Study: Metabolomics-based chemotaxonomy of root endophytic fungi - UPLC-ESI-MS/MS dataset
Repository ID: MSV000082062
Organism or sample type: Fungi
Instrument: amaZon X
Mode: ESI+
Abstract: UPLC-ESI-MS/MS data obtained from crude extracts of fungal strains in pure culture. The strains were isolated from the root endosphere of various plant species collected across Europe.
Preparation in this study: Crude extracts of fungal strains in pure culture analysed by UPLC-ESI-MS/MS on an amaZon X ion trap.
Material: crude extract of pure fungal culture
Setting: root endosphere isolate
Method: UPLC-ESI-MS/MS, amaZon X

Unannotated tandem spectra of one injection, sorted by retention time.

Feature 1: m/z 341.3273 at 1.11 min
strong (>30%): 125.025 143.078 265.219 267.268 281.135 285.067 305.113 312.172 322.126 322.946 324.999
medium (5-30%): 108.022 123.056 312.963 314.269 324.163 325.161 330.929

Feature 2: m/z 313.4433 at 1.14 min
strong (>30%): 103.128 109.029 123.082 163.064 237.124 238.278 239.054 255.116 257.265 265.889 269.991 283.707 284.701 285.095 289.834 294.272 295.126 295.967

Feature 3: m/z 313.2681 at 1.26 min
strong (>30%): 109.113 123.067 165.085 224.999 257.263 265.857 275.788 277.160 296.028
medium (5-30%): 103.118 135.050 151.099 258.022 278.022 284.939 293.241 293.976 296.932

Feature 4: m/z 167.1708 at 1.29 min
strong (>30%): 111.085 123.118 124.990 147.021 156.960
medium (5-30%): 121.053 122.927 149.178 163.174

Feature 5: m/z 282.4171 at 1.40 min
strong (>30%): 245.132 247.209 263.164 265.149
medium (5-30%): 121.014 135.099 149.172 163.136 165.113 177.104 185.157 191.104 195.023 205.085 234.954 248.218 249.010 264.098

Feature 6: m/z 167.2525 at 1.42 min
strong (>30%): 135.959 146.961 149.003 162.896
medium (5-30%): 123.053 137.084 164.987

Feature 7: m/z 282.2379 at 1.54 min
strong (>30%): 180.015 245.198 247.208 263.160 265.192
medium (5-30%): 125.075 135.066 137.165 139.131 149.020 153.043 177.121 181.082 205.092 220.006 249.007 263.952 266.276

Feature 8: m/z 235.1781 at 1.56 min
strong (>30%): 163.090 174.981 189.091 189.937 205.054 217.108
medium (5-30%): 148.995 151.062 157.122 159.005 176.033 192.990 206.101 207.040 207.790 215.022 218.982 219.972

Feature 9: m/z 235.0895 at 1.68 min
strong (>30%): 146.993 161.108 172.866 175.091 189.069 191.102 206.998 217.097 218.052 219.039
medium (5-30%): 107.146 157.125 159.122 193.059 202.960 205.068 208.906 210.976

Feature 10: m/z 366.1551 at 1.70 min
strong (>30%): 259.009 348.129
medium (5-30%): 152.960 188.966 202.948 230.948 288.038 306.030 306.928 327.931 329.296 329.921 330.959 346.009 347.079 349.085 355.985
weak (<5%): 117.100

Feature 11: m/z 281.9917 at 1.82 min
strong (>30%): 180.045 245.158 247.151 263.134 264.062 265.132
medium (5-30%): 125.086 149.062 151.082 163.110 165.082 177.139 181.087 205.062 219.875 236.181 246.203 249.060

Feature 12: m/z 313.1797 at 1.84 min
strong (>30%): 109.127 123.029 172.178 219.016 237.237 238.990 248.969 251.112 257.283 267.128 269.742 293.024 295.154
medium (5-30%): 157.058 227.025 253.854 285.304 294.174
